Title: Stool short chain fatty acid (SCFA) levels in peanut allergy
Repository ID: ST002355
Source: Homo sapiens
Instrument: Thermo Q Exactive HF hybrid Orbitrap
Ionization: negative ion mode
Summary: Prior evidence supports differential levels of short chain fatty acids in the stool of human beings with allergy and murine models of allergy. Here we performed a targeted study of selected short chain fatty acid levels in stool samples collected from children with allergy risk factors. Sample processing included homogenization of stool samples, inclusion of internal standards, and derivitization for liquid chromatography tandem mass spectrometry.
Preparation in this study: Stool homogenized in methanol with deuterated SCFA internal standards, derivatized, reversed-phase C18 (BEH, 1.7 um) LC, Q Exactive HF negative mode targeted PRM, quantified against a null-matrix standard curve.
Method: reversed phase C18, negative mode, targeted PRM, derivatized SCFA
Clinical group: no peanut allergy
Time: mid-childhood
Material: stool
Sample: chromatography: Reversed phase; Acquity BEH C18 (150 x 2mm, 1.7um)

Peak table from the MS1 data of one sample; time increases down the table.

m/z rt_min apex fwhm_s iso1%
293.8852 9.35 1.4e4 11 -
193.9263 9.35 8.2e3 9 -
317.8307 9.35 8.0e3 9 -
325.9015 9.35 6.5e3 4 -
199.9210 9.36 2.1e4 14 -
154.9228 9.36 1.8e4 13 -
207.1024 9.36 1.8e4 6 -
253.9552 9.36 1.7e4 12 -
202.9934 9.36 1.4e4 11 -
168.8356 9.36 1.0e4 10 -
180.8991 9.36 7.5e3 5 -
234.1582 9.36 6.8e3 8 -
196.8850 9.36 6.6e3 3 -
288.9960 9.36 6.3e3 2 -
251.0314 9.36 6.2e3 2 -
187.0383 9.36 6.2e3 2 -
346.9976 9.36 5.6e3 6 -
402.1867 9.36 2.0e4 3 -
173.8285 9.36 1.9e4 11 -
165.8937 9.36 9.3e3 11 -
287.9059 9.36 7.5e3 10 -
411.0104 9.36 6.9e3 3 -
347.0136 9.36 6.8e3 3 -
242.8749 9.36 6.7e3 6 -
321.1572 9.37 2.0e4 3 -
170.8326 9.37 1.4e4 12 -
153.8678 9.37 6.8e3 6 -
191.0193 9.37 6.5e3 6 -
429.0372 9.37 6.2e3 3 -
197.8076 9.37 2.5e4 12 -
387.0104 9.37 7.4e3 2 -
329.0072 9.37 6.4e3 3 -
285.0008 9.37 1.1e4 10 -
254.9899 9.37 8.2e3 9 -
393.0198 9.37 7.4e3 7 -
341.2073 9.37 6.9e3 3 -
189.8885 9.37 6.7e3 5 -
295.0213 9.37 6.6e3 6 -
333.0547 9.37 5.9e3 3 -
429.8603 9.37 5.5e3 3 -
334.1413 9.38 1.2e4 3 -
227.9667 9.38 6.4e3 4 -
399.0676 9.38 1.6e4 3 -
449.0162 9.38 8.4e3 1 -
445.0732 9.38 8.0e3 2 -
224.9955 9.38 5.8e3 2 -
212.9966 9.38 5.7e3 4 -
275.8800 9.39 3.1e4 11 -
332.0774 9.39 9.2e3 2 -
200.9192 9.39 5.7e3 2 -
175.9681 9.39 7.4e3 5 -
342.0079 9.39 7.2e3 4 -
170.9866 9.40 7.7e3 1 -
425.0262 9.40 6.1e3 4 -
168.9911 9.40 5.9e3 4 -
349.9379 9.40 1.8e4 12 -
316.9868 9.40 7.5e3 6 -
199.0002 9.40 7.2e3 5 -
158.8923 9.40 7.1e3 5 -
418.1628 9.40 6.5e3 2 -
266.9902 9.40 6.4e3 2 -
208.0613 9.40 5.8e3 6 -
447.0281 9.41 6.3e3 5 -
380.9996 9.41 9.9e3 10 -
170.9865 9.41 9.4e3 1 -
230.9889 9.41 6.8e3 3 -
184.8948 9.41 6.1e3 2 -
235.9899 9.42 1.6e4 12 -
315.8336 9.42 1.1e4 10 -
275.9064 9.42 6.0e3 2 -
324.1760 9.42 9.8e3 2 -
377.0246 9.42 7.0e3 4 -
490.0972 9.42 1.3e4 2 -
417.1171 9.42 9.1e3 2 -
307.8908 9.42 6.3e3 9 -
209.8335 9.43 3.3e4 14 -
368.0867 9.43 2.1e4 3 -
363.0953 9.43 2.0e4 3 -
235.8629 9.43 1.6e4 3 -
459.1278 9.43 1.4e4 4 -
495.0889 9.43 1.1e4 2 -
396.9894 9.43 9.9e3 2 -
304.9176 9.43 8.6e3 5 -
154.9953 9.43 7.0e3 3 -
379.1088 9.43 6.3e3 2 -
336.0762 9.44 2.6e4 3 -
463.0783 9.44 1.7e4 3 -
166.0139 9.44 8.8e3 11 -
272.9970 9.44 8.6e3 3 -
442.8946 9.44 8.6e3 10 -
338.0732 9.44 8.3e3 2 -
180.8991 9.44 7.3e3 5 -
312.1725 9.44 6.7e3 3 -
323.9096 9.44 6.5e3 2 -
234.7617 9.45 2.6e4 4 -
176.8167 9.45 1.9e4 6 -
415.1379 9.45 1.7e4 2 -
355.0039 9.45 1.2e4 8 -
353.0445 9.45 9.7e3 9 -
173.1177 9.45 9.4e3 3 -
269.0021 9.45 8.5e3 9 -
282.9540 9.45 8.4e3 6 -
230.9089 9.45 7.5e3 8 -
335.0539 9.45 7.1e3 9 -
230.7663 9.45 3.0e4 12 -
168.9887 9.45 1.5e4 12 -
227.1289 9.45 1.5e4 2 -
343.8675 9.45 1.3e4 12 -
283.0578 9.45 9.7e3 11 -
236.7590 9.45 9.1e3 2 -
304.9145 9.46 1.0e4 8 -
411.0104 9.46 9.0e3 4 -
208.0725 9.46 7.5e3 4 -
418.9967 9.46 1.2e4 4 -
376.9859 9.46 1.2e4 12 -
329.8389 9.46 1.2e4 11 -
187.0183 9.46 9.5e3 11 -
397.0309 9.47 1.6e4 6 -
322.9776 9.47 1.1e4 3 -
206.9725 9.48 2.7e4 72 -
152.0457 9.50 3.0e4 3 -
348.0410 9.50 2.5e4 4 -
452.9235 9.50 2.5e4 5 -
331.0029 9.50 2.0e4 4 -
321.0476 9.51 3.3e4 4 -
223.1279 9.51 3.2e4 5 -
278.0938 9.51 3.1e4 5 -
303.1166 9.51 3.0e4 5 -
449.1353 9.51 2.5e4 3 -
178.9772 9.51 2.2e4 19 -
486.1747 9.52 3.4e4 3 -
196.1166 9.52 3.2e4 5 -
283.0213 9.53 2.8e4 5 -
246.1641 9.53 1.9e4 6 -
289.0121 9.53 3.0e4 19 -
354.9839 9.53 2.7e4 2 -
327.0053 9.54 1.2e4 6 -
235.8606 9.54 1.8e4 10 -
190.9930 9.54 1.5e4 1 -
215.1287 9.54 1.4e4 19 -
199.0000 9.54 1.3e4 1 -
161.8933 9.54 9.8e3 19 -
234.7616 9.54 2.8e4 5 -
429.1534 9.54 1.4e4 2 -
306.9986 9.54 1.3e4 2 -
405.0007 9.54 1.2e4 4 -
178.8149 9.55 3.2e4 10 -
343.8675 9.55 1.6e4 15 -
356.8311 9.55 8.4e3 27 -
361.0136 9.55 1.1e4 9 -
165.8937 9.55 1.1e4 76 -
267.0100 9.55 1.0e4 76 -
230.9089 9.55 9.7e3 18 -
250.1450 9.55 7.4e3 3 -
230.7664 9.56 2.8e4 8 -
223.9020 9.56 1.2e4 86 -
232.9447 9.56 1.2e4 6 -
421.0909 9.56 1.1e4 2 -
232.9351 9.56 1.1e4 58 -
184.8892 9.56 1.1e4 68 -
168.0296 9.56 9.6e3 18 -
203.0134 9.56 8.2e3 30 -
249.9641 9.56 7.2e3 2 -
329.1268 9.56 1.5e4 3 -
302.8993 9.56 8.7e3 27 -
257.0254 9.56 7.8e3 7 -
168.9911 9.56 7.7e3 3 -
242.1762 9.57 1.6e4 23 -
304.9870 9.57 1.0e4 42 -
166.0139 9.57 9.2e3 18 -
212.9106 9.57 7.8e3 19 -
243.9470 9.57 7.7e3 11 -
307.8909 9.57 7.1e3 3 -
232.9855 9.57 3.0e4 10 -
185.0026 9.57 7.9e3 4 -
230.8999 9.57 7.2e3 4 -
184.8951 9.57 7.0e3 3 -
227.1288 9.58 1.9e4 4 -
151.0392 9.58 1.8e4 15 -
420.8418 9.58 1.2e4 61 -
262.9947 9.58 7.8e3 2 -
242.8747 9.58 6.9e3 2 -
364.8782 9.58 6.4e3 2 -
190.9932 9.58 1.7e4 4 -
158.8924 9.58 8.2e3 5 -
161.9129 9.58 8.1e3 7 -
436.8777 9.58 6.3e3 3 -
352.9883 9.59 8.2e3 4 -
262.8514 9.59 7.0e3 6 -
272.8992 9.59 6.8e3 11 -
185.0273 9.59 6.6e3 2 -
212.9954 9.59 9.5e3 18 -
282.9540 9.59 9.5e3 21 -
262.9947 9.59 8.2e3 8 -
154.9954 9.59 7.7e3 14 -
226.1105 9.59 7.0e3 3 -
425.0263 9.59 6.8e3 3 -
261.0003 9.59 6.4e3 3 -
279.9550 9.60 1.1e4 85 -
437.2763 9.60 1.8e4 14 -
287.9059 9.61 8.2e3 28 -
193.9263 9.61 7.9e3 17 -
411.0467 9.61 7.3e3 5 -
219.0084 9.61 6.3e3 2 -
171.9801 9.61 1.9e4 4 -
235.8640 9.61 7.7e3 3 -
455.0149 9.61 6.9e3 4 -
224.9213 9.62 9.1e3 39 -
234.9344 9.62 6.9e3 4 -
261.0996 9.62 2.2e4 3 -
307.1053 9.62 2.2e4 3 -
156.8940 9.62 1.2e4 82 -
259.9340 9.62 7.6e3 19 -
299.0326 9.62 7.3e3 7 -
371.0011 9.63 9.8e3 2 -
280.0109 9.63 6.6e3 4 -
362.9415 9.63 6.4e3 3 -
307.8909 9.63 6.1e3 2 -
183.0056 9.63 5.4e3 3 -
449.2764 9.63 7.8e3 2 -
230.9888 9.63 7.1e3 8 -
221.9027 9.63 6.9e3 4 -
187.0383 9.63 5.8e3 5 -
235.0036 9.63 5.5e3 3 -
208.9840 9.64 6.3e3 2 -
345.0183 9.64 6.2e3 4 -
299.0527 9.64 5.9e3 2 -
409.0510 9.64 5.8e3 3 -
174.9134 9.64 6.3e3 3 -
286.9764 9.65 1.6e4 9 -
234.1582 9.65 7.3e3 10 -
189.8885 9.65 6.7e3 6 -
277.0113 9.65 6.4e3 2 -
187.0183 9.66 9.0e3 34 -
153.8678 9.66 7.2e3 9 -
367.0402 9.66 6.9e3 12 -
443.0165 9.66 6.8e3 5 -
375.0089 9.66 6.4e3 4 -
427.0214 9.66 6.2e3 3 -
261.0168 9.66 1.5e4 12 -
187.9414 9.66 7.6e3 12 -
286.9125 9.66 6.4e3 4 -
258.9162 9.67 1.0e4 45 -
368.8901 9.67 9.9e3 44 -
404.1630 9.67 7.3e3 2 -
275.9064 9.67 6.5e3 2 -
192.8900 9.67 5.7e3 6 -
154.9179 9.67 7.6e3 4 -
336.1571 9.67 2.2e4 3 -
343.9065 9.67 6.9e3 2 -
186.9290 9.67 6.2e3 4 -
219.8625 9.67 5.7e3 3 -
440.1331 9.68 1.2e4 3 -
236.9792 9.68 7.7e3 9 -
227.9667 9.68 6.7e3 8 -
315.0740 9.68 1.5e4 3 -
247.0200 9.68 1.0e4 25 -
299.0527 9.68 7.2e3 2 -
235.9908 9.69 1.7e4 51 -
249.9640 9.69 8.9e3 13 -
207.9841 9.69 6.2e3 14 -
352.9883 9.69 7.5e3 7 -
164.8948 9.69 6.9e3 3 -
233.9467 9.69 5.7e3 2 -
411.0104 9.70 8.8e3 23 -
375.2394 9.70 7.6e3 2 -
245.0048 9.70 7.5e3 3 -
251.0314 9.70 7.0e3 13 -
314.8744 9.70 5.6e3 2 -
298.8877 9.70 7.1e3 10 -
196.9839 9.70 6.6e3 6 -
411.0469 9.70 6.2e3 2 -
275.9064 9.70 5.5e3 3 -
290.9916 9.70 9.4e3 12 -
307.8910 9.70 7.0e3 5 -
226.1105 9.70 6.9e3 11 -
299.0325 9.70 6.5e3 2 -
199.0017 9.70 6.5e3 9 -
333.8987 9.70 6.4e3 3 -
257.0256 9.70 6.4e3 9 -
219.0085 9.70 6.3e3 2 -
461.0074 9.70 6.2e3 2 -
431.2293 9.71 1.2e4 3 -
349.0303 9.71 5.6e3 1 -
185.0273 9.71 5.6e3 6 -
257.9192 9.72 6.9e3 3 -
277.0112 9.72 6.7e3 9 -
222.0884 9.72 6.3e3 3 -
212.9978 9.72 7.1e3 3 -
154.9275 9.73 6.8e3 3 -
393.0199 9.73 9.5e3 17 -
262.9953 9.73 9.1e3 4 -
477.0385 9.73 8.3e3 15 -
429.0009 9.73 6.9e3 3 -
235.0977 9.73 6.2e3 5 -
445.0127 9.73 5.7e3 2 -
377.0447 9.74 7.1e3 10 -
362.9415 9.74 7.2e3 8 -
411.0467 9.74 7.1e3 5 -
152.9776 9.74 6.2e3 3 -
180.8991 9.74 5.7e3 1 -
197.0027 9.74 6.7e3 5 -
174.9258 9.74 5.8e3 3 -
328.9872 9.74 5.6e3 2 -
164.8948 9.75 8.3e3 11 -
228.9636 9.75 7.4e3 15 -
377.0246 9.75 5.4e3 2 -
450.2254 9.75 1.7e4 3 -
168.9911 9.75 5.6e3 2 -
230.8999 9.75 5.5e3 2 -
360.1732 9.76 2.3e4 3 -
185.0026 9.76 9.0e3 20 -
496.2310 9.76 7.9e3 1 -
361.0138 9.76 7.2e3 5 -
359.9987 9.76 6.9e3 8 -
318.8754 9.76 6.5e3 5 -
171.0656 9.76 6.7e3 15 -
258.9814 9.76 6.2e3 4 -
327.9743 9.77 8.7e3 17 -
250.1451 9.77 7.1e3 4 -
322.8872 9.77 7.0e3 11 -
425.0262 9.77 6.8e3 6 -
234.1582 9.77 6.6e3 2 -
314.8745 9.77 6.5e3 2 -
265.0672 9.77 5.9e3 2 -
405.0010 9.77 6.8e3 4 -
443.0167 9.77 7.5e3 8 -
406.0206 9.77 6.6e3 3 -
355.1418 9.78 1.2e4 3 -
248.9965 9.78 2.8e4 25 -
338.9886 9.78 1.5e4 23 -
248.0801 9.78 7.4e3 3 -
212.9978 9.78 7.1e3 2 -
154.9180 9.78 7.1e3 7 -
173.0813 9.78 6.5e3 11 -
245.0015 9.79 1.2e4 19 -
375.2394 9.79 1.0e4 3 -
209.9187 9.79 7.2e3 6 -
234.0522 9.80 1.1e4 4 -
262.9948 9.80 8.1e3 5 -
301.1561 9.80 7.4e3 2 -
262.8515 9.81 8.7e3 20 -
174.9981 9.81 1.4e4 4 -
214.9937 9.81 7.4e3 3 -
217.8538 9.81 6.4e3 3 -
429.0009 9.81 6.4e3 5 -
187.0383 9.81 6.3e3 2 -
235.8620 9.81 1.5e4 3 -
321.0382 9.81 8.7e3 34 -
186.9984 9.81 7.1e3 3 -
245.0047 9.81 6.5e3 6 -
236.9956 9.81 5.7e3 3 -
390.1678 9.82 2.9e4 3 -
324.1397 9.82 9.7e3 3 -
365.0445 9.82 8.6e3 13 -
215.0135 9.82 6.7e3 3 -
304.9177 9.82 7.3e3 9 -
418.3084 9.82 6.8e3 5 -
349.0300 9.82 6.3e3 4 -
233.9469 9.82 6.0e3 2 -
343.9065 9.82 5.8e3 2 -
216.9928 9.83 1.2e4 32 -
278.1341 9.83 9.9e3 2 -
243.9470 9.83 7.7e3 18 -
153.8678 9.83 5.9e3 5 -
435.0085 9.83 5.9e3 3 -
224.9956 9.83 1.1e4 15 -
299.0527 9.83 7.0e3 10 -
409.0310 9.83 6.8e3 1 -
250.1450 9.83 6.7e3 3 -
174.9257 9.83 6.1e3 3 -
298.8877 9.83 6.0e3 3 -
425.0261 9.83 5.6e3 2 -
251.0513 9.84 7.5e3 2 -
158.8924 9.84 7.4e3 3 -
352.9883 9.84 7.3e3 8 -
199.0005 9.84 6.2e3 9 -
362.9415 9.84 8.1e3 8 -
265.0309 9.84 6.6e3 3 -
275.1153 9.85 1.4e4 2 -
321.1207 9.85 1.3e4 3 -
311.0136 9.85 7.9e3 5 -
221.9027 9.85 7.6e3 15 -
377.0446 9.85 7.5e3 14 -
203.8441 9.85 7.5e3 8 -
350.8588 9.85 5.9e3 1 -
271.0861 9.85 2.3e4 3 -
190.9933 9.85 1.8e4 28 -
388.0243 9.85 1.1e4 3 -
262.9952 9.85 1.0e4 4 -
399.0264 9.85 8.9e3 23 -
230.9886 9.85 8.9e3 4 -
405.0010 9.85 7.3e3 2 -
236.7589 9.85 7.0e3 3 -
377.0248 9.85 6.3e3 5 -
316.0942 9.86 1.7e4 3 -
224.9791 9.86 1.3e4 11 -
299.0325 9.86 8.8e3 21 -
329.0073 9.86 7.0e3 10 -
439.0033 9.86 6.8e3 3 -
